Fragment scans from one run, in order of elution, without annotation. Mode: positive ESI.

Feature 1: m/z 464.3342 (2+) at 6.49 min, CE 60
++++ (> 70 %): [464.335]
+++ (30–70 %): [114.091]
++ (10–30 %): [96.081]
+ (≤ 10 %): [69.070, 79.054, 113.107, 116.083, 209.165, 227.177, 228.160, 832.594]

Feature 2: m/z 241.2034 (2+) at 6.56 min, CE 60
++++ (> 70 %): [58.065]
++ (10–30 %): [81.070, 123.117, 342.264]
+ (≤ 10 %): [67.054, 69.070, 79.054, 84.081, 95.086, 241.204]

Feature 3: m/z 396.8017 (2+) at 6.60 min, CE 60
++++ (> 70 %): [114.091]
++ (10–30 %): [69.070, 96.081]
+ (≤ 10 %): [79.054, 113.107, 209.165]

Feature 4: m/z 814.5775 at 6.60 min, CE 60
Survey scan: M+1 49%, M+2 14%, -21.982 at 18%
++++ (> 70 %): [814.580]
+ (≤ 10 %): [796.567]

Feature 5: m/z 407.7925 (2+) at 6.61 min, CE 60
++++ (> 70 %): [114.091]
++ (10–30 %): [69.070, 79.054, 96.081, 342.246, 398.787, 407.791]
+ (≤ 10 %): [113.107, 209.165, 399.286, 587.426, 588.411, 701.494]

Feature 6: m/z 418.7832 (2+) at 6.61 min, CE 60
++++ (> 70 %): [418.784]
++ (10–30 %): [814.578]
+ (≤ 10 %): [104.695, 114.091, 796.568, 815.581]

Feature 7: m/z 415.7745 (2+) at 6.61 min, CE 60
++++ (> 70 %): [415.775]
++ (10–30 %): [96.081]
+ (≤ 10 %): [69.070, 79.054, 103.943, 113.107, 114.091, 168.033, 170.049, 180.602, 188.059, 189.607, 208.181, 209.165, 214.633, 228.138, 236.652, 237.144, 265.122, 275.675, 282.150, 283.133, 293.686, 350.229, 360.196, 377.222, 378.207, 406.771]

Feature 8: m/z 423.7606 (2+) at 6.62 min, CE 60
++++ (> 70 %): [114.091, 414.756, 423.762]
+++ (30–70 %): [69.070, 96.081, 358.214]
++ (10–30 %): [79.054, 113.107, 209.165, 245.130, 280.111, 301.672, 415.258]
+ (≤ 10 %): [67.054, 97.065, 156.011, 168.011, 184.006, 185.037, 186.022, 199.053, 213.032, 281.094, 298.122, 299.105, 358.716, 376.169, 394.178]

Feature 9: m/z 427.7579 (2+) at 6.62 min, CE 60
++++ (> 70 %): [114.091, 418.754]
+++ (30–70 %): [69.070, 96.081, 362.212, 427.759]
++ (10–30 %): [79.054, 113.107, 305.669, 419.256]
+ (≤ 10 %): [67.054, 84.081, 86.096, 95.049, 112.076, 209.165, 249.127, 271.078, 288.104, 289.089, 307.099, 362.714]

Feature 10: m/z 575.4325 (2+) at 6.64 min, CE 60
++++ (> 70 %): [114.091]
++ (10–30 %): [96.081, 209.165, 228.160]
+ (≤ 10 %): [113.107, 227.176, 341.243, 565.445, 566.430, 678.526, 791.611]

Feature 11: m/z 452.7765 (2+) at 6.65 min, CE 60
++++ (> 70 %): [418.784]
++ (10–30 %): [419.285, 814.579]

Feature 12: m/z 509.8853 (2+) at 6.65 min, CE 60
++++ (> 70 %): [114.091]
++ (10–30 %): [79.054, 96.081, 228.160]
+ (≤ 10 %): [113.107, 209.165, 227.175, 341.243, 434.350, 435.334, 547.434, 548.420, 660.517, 661.505]

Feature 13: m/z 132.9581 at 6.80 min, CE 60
++++ (> 70 %): [105.003]
+++ (30–70 %): [86.993]
++ (10–30 %): [56.942, 68.982, 119.019, 123.014]
+ (≤ 10 %): [59.930, 72.937, 90.948, 91.024, 104.964, 118.967]

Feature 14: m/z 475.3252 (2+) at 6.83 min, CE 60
++++ (> 70 %): [475.326]
++ (10–30 %): [927.662]
+ (≤ 10 %): [114.091, 118.830, 909.650, 928.666]

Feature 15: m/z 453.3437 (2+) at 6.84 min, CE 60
++++ (> 70 %): [114.091]
++ (10–30 %): [69.070, 79.054, 96.081, 209.165]
+ (≤ 10 %): [113.107, 228.159]

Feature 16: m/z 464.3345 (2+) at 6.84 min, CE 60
++++ (> 70 %): [114.091]
++ (10–30 %): [69.070, 79.054, 96.081, 398.788, 455.329, 464.333]
+ (≤ 10 %): [113.107, 209.165, 342.245, 407.301, 407.793, 455.830, 587.426, 588.411, 700.510, 701.496, 814.578]

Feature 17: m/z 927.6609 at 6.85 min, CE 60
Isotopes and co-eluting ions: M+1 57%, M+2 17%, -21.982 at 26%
++++ (> 70 %): [927.663]
+ (≤ 10 %): [103.068, 103.076, 909.653]

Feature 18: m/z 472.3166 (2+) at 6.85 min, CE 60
++++ (> 70 %): [472.318]
++ (10–30 %): [96.081, 114.091]
+ (≤ 10 %): [69.070, 79.054, 91.461, 113.107, 118.078, 170.049, 180.602, 188.060, 189.607, 206.069, 209.165, 228.139, 236.651, 237.144, 264.138, 265.122, 282.150, 283.133, 284.681, 293.686, 350.228, 360.196, 377.223, 378.206, 463.311]

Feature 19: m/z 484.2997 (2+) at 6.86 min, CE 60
++++ (> 70 %): [114.091]
+++ (30–70 %): [96.081, 475.296, 484.301]
++ (10–30 %): [69.070, 79.054, 113.107, 209.165, 418.753, 475.797]
+ (≤ 10 %): [67.054, 95.049, 249.127, 271.079, 288.105, 289.088, 305.670, 307.101, 362.211, 384.161, 419.255]

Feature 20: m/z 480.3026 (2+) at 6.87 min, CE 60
++++ (> 70 %): [114.091, 471.299, 480.304]
+++ (30–70 %): [96.081, 414.756]
++ (10–30 %): [69.070, 79.054, 113.107, 245.130, 280.112, 301.672, 358.215, 471.800]
+ (≤ 10 %): [156.010, 185.038, 186.022, 209.165, 213.032, 281.094, 298.123, 299.106, 376.169, 393.196, 394.178, 415.258]

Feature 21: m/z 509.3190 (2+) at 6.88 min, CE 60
++++ (> 70 %): [475.326]
++ (10–30 %): [475.827, 927.662]

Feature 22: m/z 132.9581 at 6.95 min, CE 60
++++ (> 70 %): [105.003]
+++ (30–70 %): [86.993]
++ (10–30 %): [56.942, 68.982, 119.019, 123.014]
+ (≤ 10 %): [59.930, 72.937, 90.948, 91.024, 104.964]

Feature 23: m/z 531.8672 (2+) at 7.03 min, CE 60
++++ (> 70 %): [531.868]
++ (10–30 %): [1040.746]
+ (≤ 10 %): [114.091, 132.965, 1022.738, 1023.731, 1041.747]

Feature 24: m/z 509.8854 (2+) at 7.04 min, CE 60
++++ (> 70 %): [114.091]
++ (10–30 %): [96.081, 209.165]
+ (≤ 10 %): [79.054, 113.107, 226.191, 227.176, 228.160, 322.249, 341.244]

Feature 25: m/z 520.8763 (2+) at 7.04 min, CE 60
++++ (> 70 %): [114.091]
+++ (30–70 %): [520.876]
++ (10–30 %): [79.054, 96.081, 455.330, 511.872]
+ (≤ 10 %): [113.107, 209.165, 228.160, 398.788, 455.829, 463.843, 464.335, 512.372, 587.427, 700.510, 701.495, 813.596, 814.583]

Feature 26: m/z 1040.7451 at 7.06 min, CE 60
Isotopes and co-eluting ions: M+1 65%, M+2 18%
++++ (> 70 %): [1040.746]
+ (≤ 10 %): [260.182, 1022.733]

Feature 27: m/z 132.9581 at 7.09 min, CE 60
++++ (> 70 %): [105.003]
+++ (30–70 %): [86.993]
++ (10–30 %): [56.942, 68.982, 119.019, 123.014]
+ (≤ 10 %): [59.930, 72.937, 90.948, 91.024, 104.963]

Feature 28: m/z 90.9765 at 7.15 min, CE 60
++++ (> 70 %): [61.029]
+++ (30–70 %): [65.039]
++ (10–30 %): [59.049]

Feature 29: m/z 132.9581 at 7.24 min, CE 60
++++ (> 70 %): [105.003]
+++ (30–70 %): [86.993]
++ (10–30 %): [56.942, 68.982, 119.019, 123.014]
+ (≤ 10 %): [59.930, 72.937, 90.948, 91.024, 104.964]

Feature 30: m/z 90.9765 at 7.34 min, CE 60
++++ (> 70 %): [61.028]
+++ (30–70 %): [62.982, 65.039]
++ (10–30 %): [64.929]

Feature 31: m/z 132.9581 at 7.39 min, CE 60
++++ (> 70 %): [105.003]
+++ (30–70 %): [86.993]
++ (10–30 %): [56.942, 68.982, 119.019, 123.014]
+ (≤ 10 %): [59.930, 72.937, 90.948, 91.024, 104.963, 105.070]

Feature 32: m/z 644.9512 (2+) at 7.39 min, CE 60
++++ (> 70 %): [644.952]
+ (≤ 10 %): [91.462, 98.445, 114.092, 128.039, 161.236, 259.944, 377.041, 588.410, 589.416, 683.481, 701.492, 702.506, 1063.965, 1266.656, 1266.919, 1267.903]

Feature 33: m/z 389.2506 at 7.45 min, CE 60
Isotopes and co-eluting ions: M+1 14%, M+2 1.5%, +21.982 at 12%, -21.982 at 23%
++++ (> 70 %): [389.251]
+ (≤ 10 %): [162.850]

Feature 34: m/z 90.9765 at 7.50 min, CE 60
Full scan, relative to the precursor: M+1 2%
++++ (> 70 %): [59.049, 61.028]
+++ (30–70 %): [60.055, 65.039, 85.921]

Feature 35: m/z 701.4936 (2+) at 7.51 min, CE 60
++++ (> 70 %): [701.494]
+ (≤ 10 %): [175.371, 588.409, 589.410, 796.573, 814.579, 815.579, 1380.003, 1381.017]

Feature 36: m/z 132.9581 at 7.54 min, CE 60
++++ (> 70 %): [105.003]
+++ (30–70 %): [86.993]
++ (10–30 %): [56.942, 68.982, 119.019, 123.014]
+ (≤ 10 %): [59.930, 72.937, 90.948, 91.024, 104.963]

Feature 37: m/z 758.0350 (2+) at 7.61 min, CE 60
++++ (> 70 %): [758.036]
+ (≤ 10 %): [189.506, 189.569, 588.409, 589.412, 701.494, 702.498, 796.569, 814.578, 815.577, 909.650, 927.661, 928.665, 1493.081, 1494.085]

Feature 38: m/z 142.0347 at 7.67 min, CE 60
++++ (> 70 %): [56.942, 105.003]
+++ (30–70 %): [72.937, 86.993, 90.948, 100.024, 113.964, 128.019, 131.974]
++ (10–30 %): [59.930, 64.927, 68.982, 118.035, 119.019, 123.014]
+ (≤ 10 %): [55.934, 82.014, 108.959, 110.009, 114.091, 114.964, 118.967]

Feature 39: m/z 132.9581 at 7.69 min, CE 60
++++ (> 70 %): [105.003]
+++ (30–70 %): [86.993]
++ (10–30 %): [56.942, 68.982, 119.019, 123.014]
+ (≤ 10 %): [59.930, 72.937, 90.948, 91.024, 104.964]

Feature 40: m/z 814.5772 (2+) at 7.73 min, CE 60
++++ (> 70 %): [814.578]
+ (≤ 10 %): [203.640, 588.410, 701.492, 927.666, 1022.738, 1040.745, 1041.751, 1606.167, 1607.167]

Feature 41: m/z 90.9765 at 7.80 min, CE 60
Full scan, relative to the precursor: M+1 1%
++++ (> 70 %): [61.028, 65.039]
+++ (30–70 %): [59.049, 62.982]

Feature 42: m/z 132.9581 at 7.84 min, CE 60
++++ (> 70 %): [105.003]
+++ (30–70 %): [86.993]
++ (10–30 %): [56.942, 68.982, 119.019, 123.014]
+ (≤ 10 %): [59.930, 72.937, 90.948, 91.024, 104.964]

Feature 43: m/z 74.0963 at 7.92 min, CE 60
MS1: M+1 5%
++++ (> 70 %): [74.097]
+ (≤ 10 %): [56.050]

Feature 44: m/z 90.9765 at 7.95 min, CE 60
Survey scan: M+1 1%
++++ (> 70 %): [59.049, 61.028, 65.039]
+++ (30–70 %): [55.015, 62.982]

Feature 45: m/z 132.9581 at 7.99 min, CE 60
++++ (> 70 %): [105.003]
+++ (30–70 %): [86.993]
++ (10–30 %): [56.942, 68.982, 119.019, 123.014]
+ (≤ 10 %): [59.930, 72.937, 90.948, 91.024, 104.963]

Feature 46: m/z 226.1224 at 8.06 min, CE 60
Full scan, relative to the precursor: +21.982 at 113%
++++ (> 70 %): [91.054]
+ (≤ 10 %): [65.039]

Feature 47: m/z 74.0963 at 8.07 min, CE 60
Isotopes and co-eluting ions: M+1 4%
++++ (> 70 %): [74.097]
+ (≤ 10 %): [56.050]

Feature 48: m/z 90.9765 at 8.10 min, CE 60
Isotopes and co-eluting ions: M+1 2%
++++ (> 70 %): [61.028]
+++ (30–70 %): [59.049, 62.982, 65.039]
++ (10–30 %): [62.948]

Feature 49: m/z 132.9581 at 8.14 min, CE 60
++++ (> 70 %): [105.003]
+++ (30–70 %): [86.993]
++ (10–30 %): [56.942, 68.982, 119.019, 123.014]
+ (≤ 10 %): [59.930, 72.937, 90.948, 91.024, 104.963]

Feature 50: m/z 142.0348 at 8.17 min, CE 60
++++ (> 70 %): [56.942, 105.003, 113.964]
+++ (30–70 %): [72.937, 86.993, 90.948, 100.024, 128.019, 131.974]
++ (10–30 %): [55.935, 64.927, 68.982, 118.035, 119.019, 123.014]
+ (≤ 10 %): [59.930, 74.953, 82.014, 84.081, 100.895, 110.009, 114.092, 114.964, 118.943, 118.968, 136.954, 137.030]

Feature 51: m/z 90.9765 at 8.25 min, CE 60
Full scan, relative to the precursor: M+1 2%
++++ (> 70 %): [61.029, 65.039]
+++ (30–70 %): [59.049, 62.982]

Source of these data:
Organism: Cormus domestica
Instrument: Thermo Q Exactive Orbitrap
Study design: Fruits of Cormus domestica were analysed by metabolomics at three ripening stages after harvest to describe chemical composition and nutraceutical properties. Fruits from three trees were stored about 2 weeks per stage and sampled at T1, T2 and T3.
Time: T3 (ripening stage 3)
Method: positive mode, data-dependent top5 MS2
Material: fruit
Extract: ethanol:water 4:1
Run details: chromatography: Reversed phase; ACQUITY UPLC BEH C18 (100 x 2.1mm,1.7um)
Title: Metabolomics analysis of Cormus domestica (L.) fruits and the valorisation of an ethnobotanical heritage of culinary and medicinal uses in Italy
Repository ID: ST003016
